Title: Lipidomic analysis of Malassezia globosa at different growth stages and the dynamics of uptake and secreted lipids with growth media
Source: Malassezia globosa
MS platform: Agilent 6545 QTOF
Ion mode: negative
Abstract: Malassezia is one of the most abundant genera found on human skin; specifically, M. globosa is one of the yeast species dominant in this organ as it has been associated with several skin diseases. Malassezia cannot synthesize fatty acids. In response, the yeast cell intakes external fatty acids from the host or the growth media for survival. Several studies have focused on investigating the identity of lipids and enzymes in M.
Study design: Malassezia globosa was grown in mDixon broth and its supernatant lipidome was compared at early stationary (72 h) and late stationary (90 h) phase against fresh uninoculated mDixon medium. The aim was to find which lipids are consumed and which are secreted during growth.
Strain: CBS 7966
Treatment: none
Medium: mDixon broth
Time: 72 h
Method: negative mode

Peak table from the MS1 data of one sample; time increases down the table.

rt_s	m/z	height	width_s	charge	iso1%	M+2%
172	127.897	1.1e3	8	-	-	-
172	107.025	1.8e3	3	-	-	-
173	221.024	1.3e3	5	-	-	-
173	106.041	9.3e2	2	-	-	-
175	176.020	1.3e3	3	-	-	-
176	182.988	1.1e3	6	-	-	-
176	281.248	9.2e2	7	-	-	-
177	146.908	9.1e2	3	-	-	-
179	178.016	1.1e3	2	-	-	-
180	166.907	1.0e3	2	-	-	-
182	138.860	1.0e3	4	-	-	-
183	219.030	1.2e3	4	-	-	-
184	146.966	1.2e3	4	-	-	-
184	107.025	1.3e3	6	-	-	-
185	225.795	1.3e3	6	-	-	-
186	177.017	1.2e3	6	-	-	-
188	129.021	9.5e2	2	-	-	-
188	218.031	9.1e2	3	-	-	-
188	201.023	1.1e3	8	-	-	-
192	250.145	1.5e3	4	-	-	-
192	207.010	1.1e3	3	-	-	-
193	104.997	1.2e3	2	-	-	-
193	130.000	9.0e2	3	-	-	-
194	157.872	1.1e3	2	-	-	-
194	146.909	9.3e2	10	-	-	-
194	174.007	9.0e2	6	-	-	-
196	175.004	1.1e3	3	-	-	-
197	132.013	1.8e3	6	-	-	-
197	157.015	1.6e3	4	-	-	-
197	297.245	1.1e3	6	-	-	-
198	134.877	9.3e2	10	-	-	-
199	248.025	1.1e3	3	-	-	-
199	176.020	1.1e3	5	-	-	-
199	174.828	1.5e3	5	-	-	-
200	249.021	1.0e3	9	-	-	-
200	107.025	1.7e3	4	-	-	-
201	175.022	1.2e3	4	-	-	-
202	983.994	1.3e3	5	-	-	-
202	219.029	1.0e3	5	-	-	-
202	160.009	8.8e2	6	-	-	-
203	105.017	1.4e3	5	-	-	-
205	138.859	9.4e2	1	-	-	-
206	201.023	9.4e2	5	-	-	-
206	264.967	9.0e2	21	-	-	-
209	248.024	1.2e3	4	-	-	-
213	171.831	1.6e3	3	-	-	-
214	295.229	9.5e2	3	-	-	-
215	182.988	9.7e2	4	-	-	-
216	174.955	9.3e2	3	-	-	-
216	339.328	1.2e3	11	-	-	-
217	157.015	1.3e3	9	-	-	-
219	177.017	1.4e3	2	-	-	-
219	220.029	8.9e2	4	-	-	-
221	129.021	1.0e3	5	-	-	-
222	232.014	9.2e2	3	-	-	-
222	249.021	1.3e3	3	-	-	-
223	147.009	1.1e3	7	-	-	-
223	107.025	1.5e3	2	-	-	-
224	221.025	1.3e3	4	-	-	-
224	312.255	1.0e3	2	-	-	-
224	246.027	9.9e2	4	-	-	-
225	190.019	1.1e3	2	-	-	-
225	248.025	1.3e3	4	-	-	-
225	149.004	1.0e3	12	-	-	-
226	104.997	1.2e3	8	-	-	-
226	247.024	1.3e3	2	-	-	-
228	255.234	1.1e3	2	-	-	-
228	107.025	1.6e3	6	-	-	-
229	106.041	1.2e3	2	-	-	-
230	221.800	1.5e3	2	-	-	-
234	105.017	1.4e3	4	-	-	-
236	174.007	1.1e3	3	-	-	-
238	146.965	9.8e2	6	-	-	-
239	219.029	1.2e3	14	-	-	-
240	175.003	1.1e3	5	-	-	-
240	219.030	1.1e3	4	-	-	-
242	130.997	1.7e3	12	-	-	-
244	218.032	1.1e3	8	-	-	-
245	106.041	9.2e2	13	-	-	-
246	248.024	1.6e3	3	-	-	-
246	246.027	1.1e3	7	-	-	-
247	161.005	1.2e3	4	-	-	-
248	180.923	9.9e2	3	-	-	-
248	160.008	1.1e3	4	-	-	-
250	220.027	1.3e3	15	-	-	-
251	114.936	1.1e3	3	-	-	-
252	207.010	9.1e2	3	-	-	-
253	146.012	9.4e2	3	-	-	-
254	119.025	1.3e3	3	-	-	-
254	207.008	1.0e3	1	-	-	-
254	116.025	1.7e3	4	-	-	-
254	218.032	9.8e2	4	-	-	-
255	297.244	1.0e3	5	-	-	-
258	221.800	1.3e3	3	-	-	-
258	293.180	1.1e3	3	-	-	-
258	193.011	9.4e2	2	-	-	-
258	182.988	1.3e3	5	-	-	-
259	107.025	1.7e3	9	-	-	-
260	187.004	1.0e3	3	-	-	-
262	175.003	1.3e3	9	-	-	-
265	219.029	1.3e3	5	-	-	-
266	217.035	1.1e3	1	-	-	-
267	166.908	1.0e3	3	-	-	-
267	146.965	9.9e2	3	-	-	-
267	221.800	1.3e3	3	-	-	-
272	130.000	1.4e3	3	-	-	-
272	160.009	9.0e2	8	-	-	-
273	264.967	1.0e3	13	-	-	-
273	114.936	9.6e2	3	-	-	-
273	339.329	1.4e3	4	-	-	-
274	248.024	2.0e3	3	-	-	-
277	965.916	9.4e2	4	-	-	-
277	201.022	1.8e3	2	-	-	-
277	247.024	1.3e3	3	-	-	-
277	221.025	1.2e3	7	-	-	-
281	231.011	9.8e2	3	-	-	-
281	297.245	1.1e3	7	-	-	-
282	155.874	1.0e3	6	-	-	-
283	182.988	1.4e3	2	-	-	-
283	160.008	1.0e3	5	-	-	-
283	104.997	1.2e3	2	-	-	-
284	105.017	1.3e3	2	-	-	-
284	174.007	1.2e3	2	-	-	-
285	161.004	9.5e2	6	-	-	-
286	176.019	1.4e3	4	-	-	-
286	190.018	9.4e2	2	-	-	-
286	311.297	9.2e2	5	-	-	-
286	113.002	1.1e3	8	-	-	-
287	174.024	9.3e2	5	-	-	-
288	221.023	1.2e3	5	-	-	-
289	177.016	1.3e3	12	-	-	-
291	146.012	8.7e2	7	-	-	-
292	207.010	9.0e2	4	-	-	-
292	157.872	1.0e3	4	-	-	-
296	175.021	1.2e3	6	-	-	-
296	221.024	1.1e3	12	-	-	-
297	247.025	1.2e3	3	-	-	-
297	255.234	1.1e3	3	-	-	-
297	160.009	9.6e2	16	-	-	-
300	114.936	8.9e2	2	-	-	-
300	220.027	1.7e3	2	-	-	-
300	116.026	1.6e3	2	-	-	-
300	223.798	1.4e3	7	-	-	-
301	175.003	1.8e3	3	-	-	-
301	174.024	1.3e3	2	-	-	-
302	105.017	1.2e3	2	-	-	-
303	130.000	1.2e3	4	-	-	-
303	157.016	1.9e3	1	-	-	-
303	167.836	1.5e3	5	-	-	-
304	119.025	1.2e3	3	-	-	-
305	104.021	9.2e2	2	-	-	-
306	113.004	9.2e2	4	-	-	-
306	263.036	8.9e2	4	-	-	-
307	218.032	1.0e3	11	-	-	-
312	177.017	1.3e3	3	-	-	-
312	175.021	1.5e3	3	-	-	-
312	161.004	9.6e2	8	-	-	-
312	106.042	9.8e2	4	-	-	-
312	114.936	9.5e2	5	-	-	-
313	107.025	1.4e3	2	-	-	-
314	163.908	1.1e3	4	-	-	-
315	247.026	1.2e3	4	-	-	-
316	146.965	8.7e2	13	-	-	-
317	176.020	1.2e3	13	-	-	-
322	167.837	1.8e3	6	-	-	-
322	247.025	1.4e3	7	-	-	-
323	146.012	8.7e2	10	-	-	-
323	284.268	1.4e3	8	-	-	-
326	225.796	9.5e2	4	-	-	-
326	219.028	1.7e3	4	-	-	-
326	113.002	1.1e3	16	-	-	-
326	161.006	8.8e2	5	-	-	-
327	104.021	1.3e3	3	-	-	-
327	130.000	1.5e3	2	-	-	-
327	203.034	8.9e2	2	-	-	-
328	233.009	1.7e3	4	-	-	-
329	245.030	1.1e3	7	-	-	-
330	277.218	1.4e3	5	-	-	-
330	116.026	1.4e3	6	-	-	-
330	166.908	8.9e2	5	-	-	-
330	155.874	1.3e3	2	-	-	-
331	293.180	1.0e3	4	-	-	-
332	207.010	9.1e2	2	-	-	-
332	187.004	1.7e3	5	-	-	-
332	174.024	1.5e3	2	-	-	-
334	160.009	1.2e3	4	-	-	-
335	1036.992	9.4e2	2	-	-	-
336	248.025	1.8e3	2	-	-	-
336	220.028	1.2e3	8	-	-	-
337	174.007	1.6e3	6	-	-	-
337	234.027	9.2e2	3	-	-	-
338	221.024	1.1e3	14	-	-	-
340	148.008	8.9e2	4	-	-	-
341	262.038	9.0e2	2	-	-	-
342	186.007	1.3e3	5	-	-	-
342	281.250	1.0e3	12	-	-	-
344	132.014	1.5e3	6	-	-	-
345	174.828	1.9e3	7	-	-	-
348	201.023	1.8e3	5	-	-	-
348	247.025	1.3e3	3	-	-	-
348	190.020	1.2e3	2	-	-	-
348	116.025	1.0e3	6	-	-	-
349	109.041	1.3e3	7	-	-	-
349	160.009	9.0e2	5	-	-	-
349	114.936	9.0e2	3	-	-	-
351	191.016	1.2e3	3	-	-	-
352	246.026	1.5e3	4	-	-	-
352	106.041	9.3e2	4	-	-	-
353	175.021	1.6e3	7	-	-	-
353	182.988	1.5e3	4	-	-	-
353	116.025	1.5e3	2	-	-	-
353	155.874	1.1e3	7	-	-	-
356	221.024	1.1e3	5	-	-	-
356	157.872	1.0e3	1	-	-	-
357	173.028	9.1e2	3	-	-	-
358	1055.864	9.6e2	5	-	-	-
359	264.966	9.0e2	4	-	-	-
360	247.023	1.5e3	6	-	-	-
360	161.004	1.0e3	5	-	-	-
360	106.041	1.0e3	4	-	-	-
361	176.020	1.0e3	4	-	-	-
362	119.025	1.2e3	2	-	-	-
363	107.025	1.3e3	4	-	-	-
365	218.032	1.4e3	7	-	-	-
365	207.011	9.9e2	2	-	-	-
366	112.007	8.9e2	4	-	-	-
368	231.013	1.1e3	4	-	-	-
369	202.998	8.8e2	7	-	-	-
369	313.218	1.1e3	3	-	-	-
369	146.012	1.2e3	4	-	-	-
372	327.235	1.8e3	4	-	-	-
372	103.002	1.2e3	10	-	-	-
374	148.008	9.0e2	5	-	-	-
376	230.014	1.1e3	4	-	-	-
376	174.024	1.7e3	4	-	-	-
376	156.014	1.2e3	5	-	-	-
377	299.260	1.6e3	5	-	-	-
378	201.023	2.0e3	6	-	-	-
378	129.021	1.1e3	3	-	-	-
380	160.009	1.1e3	7	-	-	-
380	206.015	9.1e2	8	-	-	-
381	147.009	1.6e3	7	-	-	-
381	247.025	1.4e3	6	-	-	-
382	190.019	1.1e3	8	-	-	-
383	186.007	1.4e3	3	-	-	-
383	146.012	1.3e3	5	-	-	-
384	161.005	1.1e3	9	-	-	-
384	235.024	1.0e3	3	-	-	-
384	207.011	1.5e3	4	-	-	-
385	403.309	1.0e3	5	-	-	-
385	239.060	1.7e3	4	-	-	-
385	253.219	1.6e3	4	-	-	-
385	395.264	8.8e2	4	-	-	-
386	326.189	1.6e3	3	-	-	-
386	429.268	1.4e3	3	-	-	-
386	421.228	1.1e3	3	-	-	-
386	265.148	1.2e3	5	-	-	-
386	293.179	1.8e3	5	-	-	-
386	409.280	9.6e2	4	-	-	-
387	223.029	1.6e3	3	-	-	-
387	423.296	1.1e3	3	-	-	-
387	143.901	9.9e2	2	-	-	-
388	139.007	1.3e3	3	-	-	-
389	255.233	1.1e3	10	-	-	-
390	245.029	9.1e2	4	-	-	-
390	231.013	1.1e3	7	-	-	-
390	232.013	1.5e3	3	-	-	-
391	247.023	1.5e3	8	-	-	-
391	174.828	1.3e3	6	-	-	-
391	177.002	9.3e2	3	-	-	-
391	161.004	9.1e2	4	-	-	-
392	246.026	1.4e3	8	-	-	-
393	299.260	1.0e3	3	-	-	-
394	232.013	1.4e3	3	-	-	-
394	234.026	1.1e3	5	-	-	-
394	983.992	9.5e2	10	-	-	-
395	191.016	1.3e3	2	-	-	-
395	128.002	1.2e3	2	-	-	-
395	128.998	9.5e2	8	-	-	-
395	132.013	1.6e3	3	-	-	-
395	262.038	1.0e3	11	-	-	-
395	189.023	1.0e3	1	-	-	-
395	159.020	9.8e2	4	-	-	-
395	233.009	1.9e3	8	-	-	-
396	103.002	1.1e3	5	-	-	-
396	174.024	1.5e3	10	-	-	-
397	104.001	1.0e3	6	-	-	-
397	206.014	1.2e3	4	-	-	-
398	230.014	9.4e2	7	-	-	-
399	514.326	1.2e3	2	-	-	-
399	467.247	1.1e3	4	-	-	-
399	161.004	9.7e2	5	-	-	-
399	104.021	9.5e2	4	-	-	-
399	439.252	1.9e3	3	-	-	-
399	483.258	1.4e3	3	-	-	-
399	116.026	1.2e3	3	-	-	-
399	482.262	1.1e3	3	-	-	-
400	132.923	1.1e3	6	-	-	-
400	313.218	9.0e2	4	-	-	-
400	109.041	1.2e3	2	-	-	-
400	466.249	9.2e2	3	-	-	-
401	438.254	1.1e3	3	-	-	-
401	104.997	1.0e3	4	-	-	-
401	107.025	1.2e3	5	-	-	-
401	241.218	1.7e3	3	-	-	-
401	297.244	8.8e2	2	-	-	-
403	231.012	1.1e3	4	-	-	-
403	983.993	1.1e3	10	-	-	-
404	177.001	1.0e3	10	-	-	-
404	239.060	1.5e3	2	-	-	-
404	223.029	1.3e3	3	-	-	-
404	677.142	9.1e2	3	-	-	-
404	649.131	1.6e3	2	1	41	40
407	132.013	1.7e3	3	-	-	-
408	235.023	1.3e3	3	-	-	-
408	245.029	1.1e3	5	-	-	-
410	326.189	1.0e3	3	-	-	-
410	139.007	9.3e2	3	-	-	-
412	175.021	1.9e3	6	-	-	-
412	169.834	9.9e2	13	-	-	-
414	132.020	9.0e2	3	-	-	-
414	176.020	1.1e3	5	-	-	-
415	232.013	1.8e3	25	-	-	-
415	234.026	1.1e3	14	-	-	-
415	262.038	1.1e3	2	-	-	-
415	161.005	1.1e3	6	-	-	-
416	206.015	1.2e3	16	-	-	-
416	267.234	1.2e3	2	-	-	-
416	149.004	9.6e2	8	-	-	-
416	174.024	1.6e3	3	-	-	-
417	207.010	1.1e3	4	-	-	-
418	218.031	1.4e3	11	-	-	-
418	957.970	8.8e2	8	-	-	-
419	148.008	1.0e3	4	-	-	-
420	279.233	1.5e3	3	-	-	-
420	112.006	9.9e2	2	-	-	-
420	255.234	1.9e3	10	-	-	-
421	129.021	1.6e3	4	-	-	-
422	247.024	1.2e3	4	-	-	-
422	486.313	2.0e3	20	-	-	-
422	305.249	1.2e3	3	-	-	-
422	177.001	9.7e2	10	-	-	-
423	113.003	1.8e3	3	-	-	-
423	125.900	1.5e3	4	-	-	-
423	146.012	1.3e3	8	-	-	-
423	132.924	1.2e3	2	-	-	-
423	160.008	1.0e3	9	-	-	-
423	177.017	9.5e2	16	-	-	-
426	635.134	1.6e3	3	1	53	40
426	515.323	1.6e3	23	-	-	-
426	663.143	8.8e2	3	1	62	-
428	220.027	1.2e3	11	-	-	-
428	339.327	1.1e3	2	-	-	-
429	247.024	1.5e3	9	-	-	-
429	161.005	9.6e2	13	-	-	-
429	129.021	1.6e3	3	-	-	-
430	396.219	1.2e3	2	-	-	-
430	128.999	1.0e3	5	-	-	-
430	223.026	9.3e2	4	-	-	-
431	191.016	1.4e3	5	-	-	-
431	231.014	1.3e3	4	-	-	-
431	247.062	9.9e2	4	-	-	-
432	221.024	9.3e2	6	-	-	-
432	104.997	1.3e3	4	-	-	-
433	103.002	1.4e3	9	-	-	-
433	113.003	1.1e3	8	-	-	-
433	531.317	9.3e2	12	-	-	-
433	174.024	1.6e3	14	-	-	-
434	147.009	1.8e3	10	-	-	-
434	182.988	1.8e3	15	-	-	-
434	235.023	1.2e3	6	-	-	-
435	156.014	9.6e2	8	-	-	-
435	230.014	9.9e2	3	-	-	-
435	261.041	9.4e2	5	-	-	-
435	104.001	9.1e2	3	-	-	-
437	116.026	1.4e3	2	-	-	-
438	418.325	1.0e3	7	-	-	-
439	481.334	1.5e3	5	-	-	-
439	453.292	1.1e3	4	-	-	-
439	345.247	9.1e2	2	-	-	-
439	221.155	8.9e2	4	-	-	-
439	239.096	1.7e3	3	-	-	-
439	303.201	1.6e3	3	-	-	-
439	489.280	1.5e3	5	-	-	-
439	347.242	1.4e3	2	-	-	-
439	403.252	1.3e3	2	-	-	-
439	486.255	1.2e3	2	-	-	-
439	483.238	1.2e3	3	-	-	-
439	235.022	1.0e3	3	-	-	-
439	482.241	9.0e2	2	-	-	-
439	297.244	9.0e2	5	-	-	-
439	430.268	2.0e3	3	-	-	-
439	132.923	2.0e3	3	-	-	-
439	582.481	1.9e3	2	-	-	-
439	104.021	1.9e3	2	-	-	-
439	218.032	1.9e3	2	-	-	-
439	343.248	1.8e3	3	-	-	-
439	639.507	1.7e3	3	-	-	-
439	313.218	1.6e3	4	-	-	-
439	397.228	1.6e3	2	-	-	-
